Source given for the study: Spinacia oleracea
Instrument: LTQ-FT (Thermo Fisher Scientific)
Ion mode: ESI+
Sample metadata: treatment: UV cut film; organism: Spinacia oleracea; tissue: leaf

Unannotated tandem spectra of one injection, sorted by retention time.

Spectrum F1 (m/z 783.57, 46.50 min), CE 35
349.26 14
478.44 43
496.25 32
526.21 30
527.36 100
600.45 46
642.46 25
684.28 14
723.14 30
764.84 21

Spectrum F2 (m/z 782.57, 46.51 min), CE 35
355.57 21
478.37 79
496.44 70
526.45 100
553.41 29
599.81 46
640.41 33
641.57 34
722.43 74
723.52 57

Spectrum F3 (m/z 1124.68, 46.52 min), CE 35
995.57 9
1038.55 6
1065.81 41
1066.62 100
1067.56 8
1105.74 6
1106.62 29

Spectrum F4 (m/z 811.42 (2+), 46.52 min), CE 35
666.12 22
679.82 40
680.43 37
722.66 15
736.61 100
737.40 16
788.02 13
1164.42 17
1165.44 14
1221.51 9

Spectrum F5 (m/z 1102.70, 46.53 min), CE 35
485.23 19
486.25 23
607.23 12
647.26 26
648.26 34
665.27 94
666.33 100
892.36 10
1044.41 24
1084.54 39

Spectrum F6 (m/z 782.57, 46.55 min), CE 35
291.36 19
385.34 21
478.41 21
496.44 95
526.48 79
582.62 36
598.85 21
599.61 27
641.38 100
723.68 45

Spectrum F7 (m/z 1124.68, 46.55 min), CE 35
994.53 6
995.58 9
1038.59 6
1065.53 55
1066.56 100
1067.56 8
1105.55 14
1106.54 26

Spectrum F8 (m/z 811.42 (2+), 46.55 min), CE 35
666.17 19
679.72 23
680.47 47
722.71 21
736.64 100
737.42 20
788.16 14
1164.47 15
1165.42 15
1222.48 11

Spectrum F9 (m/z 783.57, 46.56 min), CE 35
345.01 21
402.18 28
496.35 83
526.52 100
527.50 58
642.44 74
687.46 23
724.33 26
765.20 27
769.37 23

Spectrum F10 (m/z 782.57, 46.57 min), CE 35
359.49 24
478.34 80
496.34 38
504.07 22
526.37 100
599.54 22
639.99 23
684.51 38
722.53 31
723.40 21

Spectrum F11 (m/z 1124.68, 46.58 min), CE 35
994.53 6
995.53 8
1038.57 6
1065.51 67
1066.55 100
1067.54 7
1105.52 14
1106.54 27

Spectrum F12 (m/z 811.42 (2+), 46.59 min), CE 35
666.09 27
679.73 32
680.43 50
722.69 20
736.60 100
737.49 19
788.22 16
793.47 13
1164.46 17
1165.51 20

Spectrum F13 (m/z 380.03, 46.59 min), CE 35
310.02 8
310.98 26
311.96 100

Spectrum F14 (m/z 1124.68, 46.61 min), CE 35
995.60 8
1038.56 6
1065.72 21
1066.58 100
1067.64 8
1106.52 32

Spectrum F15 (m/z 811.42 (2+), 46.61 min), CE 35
666.00 22
679.77 37
680.41 52
723.08 14
736.53 100
737.38 18
787.77 10
788.46 14
1164.51 19
1165.48 15

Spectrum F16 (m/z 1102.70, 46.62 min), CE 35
485.31 25
486.32 23
647.24 36
648.26 20
665.23 100
666.30 98
892.30 13
1044.43 15
1083.73 16
1084.55 35

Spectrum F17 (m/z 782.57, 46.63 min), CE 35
478.40 56
496.37 100
526.41 92
545.02 25
597.50 36
642.18 27
651.33 33
651.99 64
708.11 34
722.44 33

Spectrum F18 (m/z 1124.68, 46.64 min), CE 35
994.69 5
995.58 7
1038.57 5
1065.66 46
1066.57 100
1067.49 6
1096.52 4
1105.75 11
1106.62 26

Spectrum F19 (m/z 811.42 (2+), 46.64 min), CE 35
665.81 11
666.48 17
680.09 66
680.95 12
722.61 20
736.56 100
737.40 19
788.09 21
1164.50 20
1165.51 14

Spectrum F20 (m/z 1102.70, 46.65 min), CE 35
339.06 13
485.24 23
486.22 27
647.23 22
648.26 42
665.21 92
666.30 100
1043.96 17
1044.57 15
1084.53 47

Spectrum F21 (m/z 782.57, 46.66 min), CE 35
258.19 28
445.43 24
478.38 54
496.24 42
526.32 100
628.31 32
640.40 18
641.54 19
722.19 84
723.31 49

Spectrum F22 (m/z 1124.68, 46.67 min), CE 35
994.59 5
995.51 8
1038.55 7
1065.54 53
1066.55 100
1067.51 6
1105.55 13
1106.55 26

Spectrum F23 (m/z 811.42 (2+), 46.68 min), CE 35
666.07 30
679.78 32
680.44 68
722.65 22
736.25 47
736.95 100
788.12 18
1164.39 20
1165.39 22
1222.50 14

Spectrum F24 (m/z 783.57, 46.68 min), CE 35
317.41 18
477.98 42
496.15 78
526.33 85
527.43 25
599.53 17
600.27 20
641.62 31
723.39 100
724.36 38

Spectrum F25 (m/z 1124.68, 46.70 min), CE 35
995.58 8
1038.47 5
1065.55 35
1066.54 100
1067.54 8
1105.59 6
1106.58 28

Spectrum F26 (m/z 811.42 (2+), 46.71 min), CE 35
666.09 36
679.78 40
680.42 69
722.57 26
736.22 60
736.96 100
788.11 20
1164.51 25
1165.45 24
1221.43 14

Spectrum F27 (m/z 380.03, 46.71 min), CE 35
309.98 8
311.11 34
311.93 100

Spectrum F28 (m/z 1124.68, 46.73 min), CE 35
995.55 8
1038.59 5
1065.66 37
1066.56 100
1067.56 8
1105.57 7
1106.59 28

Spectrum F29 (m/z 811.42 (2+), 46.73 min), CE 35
666.10 24
679.77 40
680.41 56
722.63 22
736.20 40
736.96 100
788.22 18
1164.41 16
1165.47 20
1222.49 13

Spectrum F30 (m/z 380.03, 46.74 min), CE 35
310.10 11
311.01 28
311.95 100

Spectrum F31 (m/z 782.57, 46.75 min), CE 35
269.57 25
289.90 23
478.37 100
496.43 89
526.19 94
599.50 59
684.34 33
722.69 67
723.77 21
735.25 31

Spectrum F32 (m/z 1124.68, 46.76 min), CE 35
995.48 8
1038.52 5
1065.58 29
1066.56 100
1067.64 6
1105.67 6
1106.60 24

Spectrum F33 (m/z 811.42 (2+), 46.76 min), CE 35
666.03 26
679.76 34
680.51 49
723.17 15
736.60 100
737.45 23
788.14 16
1065.38 12
1164.46 23
1165.50 16

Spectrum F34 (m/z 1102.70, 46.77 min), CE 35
485.34 20
486.26 21
607.24 11
647.20 27
648.27 31
665.22 84
666.19 100
892.30 10
1044.40 31
1084.51 44

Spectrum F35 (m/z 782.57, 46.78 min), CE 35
333.57 12
478.28 28
496.25 62
526.27 100
599.26 27
651.43 14
684.40 19
722.40 36
723.30 29
759.25 13

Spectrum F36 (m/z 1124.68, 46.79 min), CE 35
994.54 5
995.54 8
1038.61 7
1065.55 59
1066.55 100
1067.65 6
1105.54 13
1106.60 29

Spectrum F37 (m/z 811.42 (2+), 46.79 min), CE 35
666.07 21
680.02 58
680.92 12
722.62 16
736.56 100
737.43 14
788.45 10
1065.33 9
1164.39 14
1165.40 13

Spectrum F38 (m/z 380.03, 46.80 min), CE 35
310.01 9
310.99 30
311.96 100

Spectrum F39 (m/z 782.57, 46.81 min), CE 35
355.47 43
359.16 43
478.32 48
496.32 57
526.25 89
599.34 56
640.35 77
641.59 100
722.40 64
731.36 52

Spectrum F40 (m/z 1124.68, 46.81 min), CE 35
994.57 6
995.56 8
1038.60 7
1065.52 50
1066.56 100
1067.65 8
1105.55 10
1106.57 26

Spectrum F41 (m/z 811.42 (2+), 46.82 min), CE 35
666.10 31
679.76 32
680.47 62
722.64 24
736.25 49
736.97 100
788.09 20
1164.48 21
1165.42 23
1222.52 15

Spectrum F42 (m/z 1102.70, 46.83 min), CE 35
485.35 20
486.24 20
607.32 10
608.36 10
647.28 25
648.38 25
665.23 75
666.28 100
1044.36 21
1084.60 47

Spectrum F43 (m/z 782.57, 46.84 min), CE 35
376.33 24
478.36 86
496.37 76
526.24 100
640.31 45
641.73 20
708.01 18
722.50 60
723.49 43
759.78 27

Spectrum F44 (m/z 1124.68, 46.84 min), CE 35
994.71 4
995.53 8
1038.53 6
1065.70 33
1066.57 100
1067.63 8
1105.76 6
1106.58 27

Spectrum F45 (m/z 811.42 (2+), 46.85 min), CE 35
666.10 31
680.07 86
681.01 17
722.61 24
736.24 56
736.99 100
788.05 24
1164.45 28
1165.48 22
1221.47 15

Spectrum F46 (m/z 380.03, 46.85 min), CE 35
310.13 8
311.22 30
312.01 100

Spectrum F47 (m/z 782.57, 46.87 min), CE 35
478.55 64
496.39 46
526.28 100
577.59 18
597.65 22
599.69 39
640.58 15
641.44 35
722.53 33
723.63 32

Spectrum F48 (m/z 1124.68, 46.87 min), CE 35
995.54 9
1038.57 7
1065.75 21
1066.59 100
1067.67 9
1106.62 26

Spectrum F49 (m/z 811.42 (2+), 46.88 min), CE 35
666.12 26
680.07 73
681.04 14
722.98 12
736.55 100
737.38 23
788.00 15
1164.48 20
1165.50 17
1221.46 10

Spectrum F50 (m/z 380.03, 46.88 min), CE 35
310.00 6
311.01 24
311.97 100

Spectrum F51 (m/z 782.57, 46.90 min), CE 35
336.49 31
478.46 53
496.34 71
526.23 100
641.46 21
683.56 16
707.97 44
722.47 80
723.22 45
738.11 34

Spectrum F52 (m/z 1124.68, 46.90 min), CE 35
864.45 4
994.57 5
995.57 9
1038.54 7
1065.71 71
1066.60 100
1067.61 6
1096.58 5
1105.58 12
1106.58 33

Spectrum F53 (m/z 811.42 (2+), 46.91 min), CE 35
666.14 18
679.70 21
680.30 43
681.01 12
722.71 17
736.64 100
737.46 19
788.08 17
1164.42 16
1165.43 18

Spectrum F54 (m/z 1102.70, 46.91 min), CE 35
485.30 21
486.24 20
607.17 12
608.30 10
647.27 23
648.35 26
665.30 67
666.33 100
1044.31 23
1084.59 42

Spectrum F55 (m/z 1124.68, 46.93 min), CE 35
995.51 9
1038.54 5
1065.50 48
1066.54 100
1067.66 6
1105.62 12
1106.55 26

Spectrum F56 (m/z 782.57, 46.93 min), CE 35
478.25 74
496.21 59
526.35 100
599.45 44
640.41 60
641.37 46
708.12 42
722.17 70
723.39 82
760.04 54

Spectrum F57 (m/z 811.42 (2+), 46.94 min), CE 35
666.16 29
679.72 31
680.43 71
722.62 22
736.19 42
736.90 100
788.42 18
1164.43 21
1165.45 23
1222.54 14

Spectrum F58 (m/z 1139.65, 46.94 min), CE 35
1010.40 4
1053.41 4
1081.52 100
1082.58 9
1121.54 37

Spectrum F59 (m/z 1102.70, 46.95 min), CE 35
485.35 17
486.26 19
608.37 11
647.28 32
648.29 35
665.25 90
666.24 100
1044.38 24
1083.70 11
1084.53 43

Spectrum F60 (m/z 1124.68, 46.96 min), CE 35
995.58 8
1038.56 7
1065.59 30
1066.58 100
1067.54 7
1105.55 7
1106.64 27

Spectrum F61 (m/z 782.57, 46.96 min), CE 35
313.28 20
422.47 61
478.25 26
497.68 30
526.29 100
603.75 42
641.50 78
722.71 48
723.52 74
729.85 32

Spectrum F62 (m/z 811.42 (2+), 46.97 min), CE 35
666.00 22
679.80 40
680.45 41
722.34 11
723.01 13
736.57 100
737.45 18
788.13 15
1164.51 20
1165.51 17

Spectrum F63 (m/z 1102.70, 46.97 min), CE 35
485.25 17
486.24 24
608.34 14
647.24 26
648.35 32
665.21 78
666.31 100
1044.21 30
1084.00 20
1084.68 34

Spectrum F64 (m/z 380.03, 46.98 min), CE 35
310.07 11
311.11 40
311.93 100

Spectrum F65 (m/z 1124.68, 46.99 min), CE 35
995.56 8
1038.61 6
1065.71 30
1066.59 100
1067.54 8
1105.83 6
1106.65 27

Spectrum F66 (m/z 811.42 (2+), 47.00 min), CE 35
666.08 26
679.74 42
680.62 59
722.58 22
736.23 57
736.98 100
788.03 20
793.21 13
1164.48 25
1165.46 21

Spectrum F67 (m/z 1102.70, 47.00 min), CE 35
485.23 31
486.21 23
608.34 10
647.31 29
648.27 22
665.26 97
666.23 100
1044.42 21
1083.43 9
1084.59 36

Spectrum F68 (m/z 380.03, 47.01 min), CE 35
310.11 12
311.08 37
311.97 100

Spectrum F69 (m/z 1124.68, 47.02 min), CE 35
994.49 8
995.57 8
1037.58 5
1038.58 6
1065.50 100
1066.54 92
1105.55 25
1106.55 24

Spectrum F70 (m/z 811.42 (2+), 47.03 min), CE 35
665.80 17
666.51 22
680.06 100
680.91 20
723.03 19
736.26 76
736.99 94
788.10 23
1164.41 29
1165.51 19

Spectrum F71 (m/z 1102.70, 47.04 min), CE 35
485.24 18
486.21 21
608.38 11
647.28 33
648.26 33
665.24 94
666.23 100
892.29 11
1044.36 27
1084.64 40

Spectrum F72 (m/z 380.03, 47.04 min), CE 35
310.00 7
311.17 39
312.01 100

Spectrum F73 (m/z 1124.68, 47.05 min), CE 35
863.51 4
994.53 8
995.53 7
1037.60 6
1038.61 5
1065.54 100
1066.57 91
1105.58 24
1106.58 24

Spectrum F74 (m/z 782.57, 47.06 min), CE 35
478.33 68
496.40 64
526.21 100
599.50 30
640.35 30
641.42 29
651.37 31
699.48 24
722.32 56
723.43 23

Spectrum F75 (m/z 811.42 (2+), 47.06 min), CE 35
665.81 13
666.49 14
679.75 38
680.41 45
722.65 20
736.56 100
737.47 18
788.09 14
1164.45 21
1165.54 15

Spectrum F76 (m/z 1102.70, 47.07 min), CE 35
485.30 22
486.21 27
607.27 12
647.26 24
648.27 30
665.26 100
666.26 87
1044.34 23
1083.53 12
1084.52 42

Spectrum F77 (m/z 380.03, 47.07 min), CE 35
310.14 9
311.22 34
311.98 100

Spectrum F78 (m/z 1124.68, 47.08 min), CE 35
863.39 4
994.51 8
995.54 9
1037.52 5
1038.63 7
1065.53 85
1066.55 100
1067.59 5
1105.53 21
1106.55 28

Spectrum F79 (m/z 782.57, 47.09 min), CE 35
421.72 25
478.48 79
496.35 100
504.10 24
526.16 83
544.27 31
598.67 49
641.03 49
722.43 62
723.35 53

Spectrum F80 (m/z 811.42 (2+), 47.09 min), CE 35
666.08 23
679.80 42
680.57 48
722.68 18
736.56 100
737.38 20
788.04 15
1164.44 24
1165.48 15
1222.55 11

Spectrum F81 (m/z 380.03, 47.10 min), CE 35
310.11 11
311.17 38
312.01 100

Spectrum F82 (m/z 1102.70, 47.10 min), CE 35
485.31 24
486.23 24
608.32 17
647.23 28
648.30 31
665.23 100
666.24 100
1044.53 20
1083.90 13
1084.65 39

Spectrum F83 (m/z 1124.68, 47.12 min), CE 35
995.53 8
1038.57 6
1065.58 31
1066.55 100
1067.57 7
1105.76 10
1106.60 22

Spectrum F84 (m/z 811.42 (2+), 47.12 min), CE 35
666.10 29
679.78 32
680.41 72
722.62 22
736.24 46
736.97 100
788.14 23
1164.46 25
1165.47 24
1222.60 14

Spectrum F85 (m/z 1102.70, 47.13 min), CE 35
485.27 28
486.19 27
607.29 14
647.24 28
648.24 29
665.28 100
666.25 81
892.49 17
1044.49 17
1084.61 46

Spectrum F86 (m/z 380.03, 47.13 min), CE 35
310.00 8
310.99 27
311.95 100

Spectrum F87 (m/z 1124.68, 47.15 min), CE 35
994.45 6
995.50 8
1038.58 6
1065.54 66
1066.56 100
1067.63 5
1105.56 18
1106.56 26

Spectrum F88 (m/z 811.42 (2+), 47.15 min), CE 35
666.50 12
680.04 64
680.99 11
723.10 13
736.53 100
737.37 19
788.14 14
1164.43 18
1165.50 15
1221.46 11

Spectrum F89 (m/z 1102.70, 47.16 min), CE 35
485.24 24
486.19 22
607.13 9
647.26 25
648.31 26
665.21 80
666.26 100
892.25 12
1044.26 29
1084.50 43

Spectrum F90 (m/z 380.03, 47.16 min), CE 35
309.99 9
310.98 32
311.96 100

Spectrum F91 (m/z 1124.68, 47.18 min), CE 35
995.54 11
1038.57 6
1065.74 24
1066.56 100
1067.62 8
1106.57 28

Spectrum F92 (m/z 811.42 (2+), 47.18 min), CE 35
665.78 13
666.47 13
680.05 63
680.97 9
723.09 13
736.57 100
737.47 14
1164.48 22
1165.49 14
1221.50 11

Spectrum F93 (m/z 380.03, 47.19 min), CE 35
309.93 7
311.07 32
311.95 100

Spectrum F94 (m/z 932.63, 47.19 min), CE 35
317.56 31
335.08 32
399.74 29
573.68 100
591.43 80
663.35 14
735.14 19
752.72 28
878.52 17
904.65 31

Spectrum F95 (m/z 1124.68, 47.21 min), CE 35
864.46 4
994.54 4
995.55 9
1038.59 8
1065.67 46
1066.57 100
1067.69 8
1105.72 8
1106.58 27

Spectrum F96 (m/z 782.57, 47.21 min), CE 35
462.45 34
478.29 81
496.11 32
496.73 31
525.95 59
526.56 78
641.42 100
651.47 34
722.33 40
723.35 74

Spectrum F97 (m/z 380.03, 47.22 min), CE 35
310.00 8
311.01 31
311.96 100

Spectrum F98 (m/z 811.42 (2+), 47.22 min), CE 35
666.13 25
680.04 73
680.95 12
723.06 11
736.53 100
737.38 18
788.06 17
1164.50 22
1165.46 15
1221.46 11

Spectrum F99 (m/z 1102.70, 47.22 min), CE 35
339.17 14
485.18 26
486.24 26
647.21 33
648.33 24
665.28 98
666.30 100
1044.35 22
1083.69 18
1084.64 45

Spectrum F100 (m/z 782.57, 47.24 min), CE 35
478.40 40
496.41 93
526.36 98
599.26 51
637.60 53
640.66 26
641.40 68
651.86 29
722.53 100
723.29 56
